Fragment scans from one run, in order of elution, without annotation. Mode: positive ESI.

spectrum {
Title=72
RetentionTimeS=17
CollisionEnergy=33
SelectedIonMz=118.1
72.0;34
73.8;11
74.8;17
85.0;22
89.0;6
90.1;10
91.0;7
99.0;23
99.9;45
100.9;33
118.0;1000
}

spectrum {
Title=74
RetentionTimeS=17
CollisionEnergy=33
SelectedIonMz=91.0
62.0;48
72.9;126
73.9;32
90.9;1000
}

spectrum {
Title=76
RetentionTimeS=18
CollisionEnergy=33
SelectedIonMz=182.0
105.0;22
133.0;529
134.0;1000
135.1;413
136.1;54
161.1;21
162.0;30
163.3;101
163.9;336
165.2;59
}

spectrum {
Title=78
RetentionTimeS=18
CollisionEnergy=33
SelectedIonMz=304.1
199.1;218
286.3;174
287.0;1000
}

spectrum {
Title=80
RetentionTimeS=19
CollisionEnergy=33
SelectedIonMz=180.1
123.1;44
132.2;116
133.1;607
134.0;713
135.1;179
146.9;50
151.0;73
152.1;25
160.9;145
161.9;211
163.0;1000
180.0;33
}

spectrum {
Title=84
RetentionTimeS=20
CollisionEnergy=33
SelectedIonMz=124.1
57.0;24
67.9;89
95.0;31
106.2;56
107.0;1000
123.9;547
}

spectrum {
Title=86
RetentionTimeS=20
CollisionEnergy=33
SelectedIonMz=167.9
84.0;23
106.9;26
121.0;266
122.0;146
122.9;46
124.9;32
131.9;37
134.9;88
139.0;120
140.0;183
148.9;381
149.8;1000
151.0;585
152.7;29
168.0;54
}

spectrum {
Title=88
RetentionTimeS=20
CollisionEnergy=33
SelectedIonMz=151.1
88.8;39
105.1;27
107.0;49
109.0;42
121.9;148
123.0;1000
124.1;135
131.2;76
131.8;456
132.9;400
134.0;36
151.0;358
}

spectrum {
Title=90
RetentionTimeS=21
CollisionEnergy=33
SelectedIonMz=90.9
61.8;46
73.0;77
74.0;35
90.8;1000
}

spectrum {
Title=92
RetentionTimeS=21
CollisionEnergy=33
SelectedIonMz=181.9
132.9;467
133.9;1000
135.0;389
136.0;56
149.0;27
161.9;32
163.0;66
163.9;276
165.0;35
}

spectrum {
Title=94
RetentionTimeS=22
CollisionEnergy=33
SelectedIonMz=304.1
199.1;189
285.4;27
286.9;1000
}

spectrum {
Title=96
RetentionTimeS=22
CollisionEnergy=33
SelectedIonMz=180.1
122.9;40
131.9;45
132.9;595
134.0;699
135.0;183
146.9;40
150.9;63
152.1;28
160.9;101
162.1;203
162.9;1000
180.0;24
}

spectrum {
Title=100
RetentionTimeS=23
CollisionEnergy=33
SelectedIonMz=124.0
56.7;23
67.8;90
95.0;25
107.0;1000
123.9;586
}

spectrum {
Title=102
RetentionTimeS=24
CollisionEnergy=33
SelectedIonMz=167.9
85.0;30
107.0;33
120.9;309
122.0;152
122.9;76
125.0;33
131.1;29
131.9;42
135.0;67
138.0;26
139.1;135
140.1;207
149.1;479
149.8;1000
151.0;691
168.1;59
}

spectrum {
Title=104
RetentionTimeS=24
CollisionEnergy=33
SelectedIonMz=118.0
71.8;34
74.0;11
74.8;17
84.0;6
85.0;21
89.0;7
89.9;7
98.8;27
99.9;42
100.9;26
118.0;1000
}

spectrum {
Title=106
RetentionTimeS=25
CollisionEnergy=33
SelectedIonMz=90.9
61.9;47
73.0;96
90.9;1000
}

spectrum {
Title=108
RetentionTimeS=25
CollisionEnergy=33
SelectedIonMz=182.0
133.0;479
134.0;1000
135.1;389
136.1;50
148.9;25
161.0;22
162.1;32
163.3;113
163.9;256
165.1;48
}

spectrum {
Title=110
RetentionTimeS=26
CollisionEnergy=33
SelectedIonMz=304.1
111.0;24
199.2;197
286.8;1000
}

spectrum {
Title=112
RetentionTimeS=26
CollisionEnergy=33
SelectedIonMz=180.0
123.0;50
132.0;105
133.0;582
134.0;484
135.1;131
146.8;60
150.3;23
151.0;59
152.0;48
160.9;177
162.0;201
163.1;1000
180.0;41
}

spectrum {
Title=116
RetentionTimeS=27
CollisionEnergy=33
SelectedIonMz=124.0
67.8;82
94.9;22
106.8;1000
124.0;499
}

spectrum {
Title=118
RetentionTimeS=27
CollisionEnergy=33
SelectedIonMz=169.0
85.0;28
109.0;34
111.1;22
122.0;81
122.9;99
124.9;27
132.0;32
133.0;32
137.1;25
140.1;147
141.0;1000
149.1;22
149.8;281
151.0;789
151.9;353
}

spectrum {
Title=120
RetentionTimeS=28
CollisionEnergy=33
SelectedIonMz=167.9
84.0;40
106.8;46
120.2;31
121.0;363
122.0;142
123.0;88
125.1;28
130.9;38
131.9;38
135.1;86
138.2;34
139.0;130
140.1;205
148.4;57
149.0;453
149.9;1000
150.9;636
168.0;52
}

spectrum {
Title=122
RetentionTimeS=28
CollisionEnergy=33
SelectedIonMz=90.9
61.8;64
71.9;31
72.9;118
91.0;1000
}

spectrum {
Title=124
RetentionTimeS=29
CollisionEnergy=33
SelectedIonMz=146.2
57.8;35
72.0;456
75.0;231
111.9;128
127.0;50
128.1;23
129.0;1000
146.2;57
}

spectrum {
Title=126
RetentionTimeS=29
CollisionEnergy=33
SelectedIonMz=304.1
199.0;204
286.3;159
286.9;1000
}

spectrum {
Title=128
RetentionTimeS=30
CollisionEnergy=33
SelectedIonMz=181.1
132.0;28
133.0;618
134.1;1000
135.1;273
136.1;32
148.8;41
161.1;24
162.1;88
163.0;418
164.1;66
}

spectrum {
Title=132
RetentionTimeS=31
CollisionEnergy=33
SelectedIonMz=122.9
104.8;1000
122.9;275
}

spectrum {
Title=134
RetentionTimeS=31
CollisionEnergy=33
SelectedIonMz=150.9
123.1;42
132.9;1000
150.9;87
}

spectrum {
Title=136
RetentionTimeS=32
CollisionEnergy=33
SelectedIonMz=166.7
120.8;68
123.0;43
134.9;194
139.0;55
148.8;1000
152.9;26
167.0;62
}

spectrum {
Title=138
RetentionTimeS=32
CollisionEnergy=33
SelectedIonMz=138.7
69.0;166
80.9;46
81.9;33
82.9;67
92.9;756
93.8;49
95.0;137
95.9;63
96.9;58
98.9;42
108.8;36
110.0;156
110.8;171
119.9;302
120.9;1000
127.0;108
129.2;144
139.0;959
}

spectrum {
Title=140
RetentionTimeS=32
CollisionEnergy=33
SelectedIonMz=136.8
81.0;43
90.0;152
90.9;69
93.1;374
95.1;41
103.9;81
108.0;90
109.0;157
115.9;52
117.8;836
118.9;269
137.0;1000
}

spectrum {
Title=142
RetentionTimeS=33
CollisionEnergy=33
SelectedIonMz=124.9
81.8;22
84.9;425
92.8;142
95.9;44
96.7;83
99.1;53
105.7;50
106.9;1000
115.1;46
124.8;840
}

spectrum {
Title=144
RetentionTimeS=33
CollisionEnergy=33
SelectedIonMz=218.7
200.9;1000
218.8;451
}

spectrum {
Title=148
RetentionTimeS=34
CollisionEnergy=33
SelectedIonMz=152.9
124.2;37
133.8;1000
134.8;825
153.0;65
}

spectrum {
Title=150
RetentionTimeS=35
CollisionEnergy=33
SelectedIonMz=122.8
104.8;1000
123.0;51
}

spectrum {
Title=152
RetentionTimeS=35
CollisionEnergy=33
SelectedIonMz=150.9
132.9;1000
150.7;72
}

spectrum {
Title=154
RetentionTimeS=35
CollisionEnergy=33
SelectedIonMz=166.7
121.0;52
123.0;26
134.9;246
139.1;40
148.8;1000
152.8;36
166.6;69
}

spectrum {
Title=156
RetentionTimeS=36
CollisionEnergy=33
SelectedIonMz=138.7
69.0;77
81.0;34
82.8;69
92.8;619
93.8;23
95.1;111
96.0;40
97.0;27
101.0;26
108.7;60
110.0;106
111.0;149
119.8;350
120.9;1000
121.8;24
127.0;61
129.3;81
139.0;595
}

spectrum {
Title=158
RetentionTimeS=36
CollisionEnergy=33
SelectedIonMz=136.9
79.9;21
88.8;106
89.9;27
90.9;70
93.0;258
95.1;64
100.0;26
107.9;71
108.9;157
110.0;21
117.9;435
118.9;604
120.0;20
122.0;41
128.0;44
137.0;1000
}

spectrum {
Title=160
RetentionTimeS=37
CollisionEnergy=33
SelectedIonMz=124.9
68.0;4
105.0;5
105.9;78
106.8;150
124.7;1000
}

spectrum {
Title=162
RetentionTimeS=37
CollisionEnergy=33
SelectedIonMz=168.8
122.8;1000
}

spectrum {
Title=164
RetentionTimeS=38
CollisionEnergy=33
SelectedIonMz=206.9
122.7;1000
}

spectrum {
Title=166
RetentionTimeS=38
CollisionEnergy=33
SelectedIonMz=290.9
206.8;1000
}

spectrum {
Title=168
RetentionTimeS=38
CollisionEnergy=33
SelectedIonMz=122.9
75.1;1
103.9;9
105.1;1
122.8;1000
}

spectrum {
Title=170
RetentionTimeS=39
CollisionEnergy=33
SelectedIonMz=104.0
103.9;1000
}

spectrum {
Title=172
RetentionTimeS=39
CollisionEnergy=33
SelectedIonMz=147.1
129.9;1000
}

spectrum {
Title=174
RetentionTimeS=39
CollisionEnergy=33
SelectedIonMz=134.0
87.0;103
87.9;275
115.8;1000
133.9;58
}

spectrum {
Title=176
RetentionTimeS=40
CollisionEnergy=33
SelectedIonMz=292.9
106.0;82
130.0;99
147.0;1000
}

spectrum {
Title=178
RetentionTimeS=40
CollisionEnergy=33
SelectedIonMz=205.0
169.0;61
170.0;431
186.2;111
187.2;1000
188.0;42
}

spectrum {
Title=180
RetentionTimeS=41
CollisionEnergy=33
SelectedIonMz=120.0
73.9;890
101.9;1000
120.0;461
}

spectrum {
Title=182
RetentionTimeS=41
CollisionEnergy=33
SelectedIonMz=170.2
55.8;57
73.8;327
77.8;1000
78.9;39
101.9;44
122.9;68
133.9;80
141.0;72
150.5;24
151.3;160
152.1;943
153.0;70
}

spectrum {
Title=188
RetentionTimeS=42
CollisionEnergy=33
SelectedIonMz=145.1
68.9;21
72.9;31
84.9;80
97.0;62
98.0;36
99.0;58
108.9;23
126.9;1000
145.0;28
}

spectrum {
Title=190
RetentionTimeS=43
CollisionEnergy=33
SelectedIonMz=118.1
87.0;79
99.9;695
100.9;90
117.9;1000
}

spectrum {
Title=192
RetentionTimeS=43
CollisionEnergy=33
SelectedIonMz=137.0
90.8;388
108.7;174
118.8;1000
}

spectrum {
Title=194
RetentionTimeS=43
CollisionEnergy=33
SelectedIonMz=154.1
134.9;34
135.9;73
136.9;1000
}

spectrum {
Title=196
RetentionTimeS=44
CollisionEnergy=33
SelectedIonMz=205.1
169.2;76
170.2;339
185.9;156
187.0;1000
187.9;47
}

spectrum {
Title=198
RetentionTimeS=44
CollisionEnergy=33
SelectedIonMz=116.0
69.9;387
115.9;1000
}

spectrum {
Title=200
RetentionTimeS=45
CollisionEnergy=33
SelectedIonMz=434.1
255.1;509
416.8;1000
}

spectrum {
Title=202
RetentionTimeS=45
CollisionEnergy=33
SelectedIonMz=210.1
193.0;1000
}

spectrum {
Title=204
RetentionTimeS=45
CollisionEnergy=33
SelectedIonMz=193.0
128.9;32
138.9;50
146.9;1000
156.8;814
164.7;87
174.5;42
175.1;97
}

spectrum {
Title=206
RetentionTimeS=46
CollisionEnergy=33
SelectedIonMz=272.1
255.0;1000
}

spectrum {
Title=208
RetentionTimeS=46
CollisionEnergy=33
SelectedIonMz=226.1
85.0;21
102.9;216
123.9;1000
125.0;65
}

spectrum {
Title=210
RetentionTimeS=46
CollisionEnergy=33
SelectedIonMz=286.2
124.0;1000
251.0;60
269.0;41
}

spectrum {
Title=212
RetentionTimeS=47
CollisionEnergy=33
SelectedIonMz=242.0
189.0;203
205.9;32
206.7;193
224.1;1000
225.1;259
}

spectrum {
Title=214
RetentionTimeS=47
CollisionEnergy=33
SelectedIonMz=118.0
99.9;182
100.9;1000
117.9;699
}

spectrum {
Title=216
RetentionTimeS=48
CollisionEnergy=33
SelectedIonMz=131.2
114.0;1000
131.1;164
}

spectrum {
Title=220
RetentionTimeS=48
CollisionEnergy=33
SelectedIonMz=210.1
192.9;1000
}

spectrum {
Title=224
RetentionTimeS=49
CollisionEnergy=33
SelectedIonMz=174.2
84.0;208
111.9;185
128.0;1000
129.0;204
156.1;29
157.1;77
174.0;74
}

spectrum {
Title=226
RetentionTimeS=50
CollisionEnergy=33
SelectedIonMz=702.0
235.1;124
281.4;191
335.3;395
346.2;126
360.9;97
364.9;147
365.5;111
366.3;146
370.0;95
418.3;143
462.9;121
504.1;116
529.4;295
533.2;98
602.7;1000
603.4;211
604.8;138
683.6;494
}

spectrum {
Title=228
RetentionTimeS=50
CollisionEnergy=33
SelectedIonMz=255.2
122.9;1000
}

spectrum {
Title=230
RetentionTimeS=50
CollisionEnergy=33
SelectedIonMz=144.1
83.9;1000
84.9;36
125.0;32
127.0;31
144.0;375
}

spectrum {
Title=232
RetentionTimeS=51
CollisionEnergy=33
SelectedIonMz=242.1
188.9;146
206.7;135
224.1;1000
225.0;239
}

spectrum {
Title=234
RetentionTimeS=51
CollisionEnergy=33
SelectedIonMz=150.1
103.0;7
121.0;6
121.9;9
122.9;48
130.9;14
131.9;40
133.1;21
149.9;1000
}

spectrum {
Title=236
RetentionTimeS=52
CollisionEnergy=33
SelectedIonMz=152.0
123.1;137
133.0;35
134.9;1000
}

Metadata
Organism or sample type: Nicotiana tabacum
Sample: method: LC-MS positive ion mode, Thermo LTQ; material: leaf; strain: White Burley
Study: M-CMV infected Nicotiana tabacum
Accession: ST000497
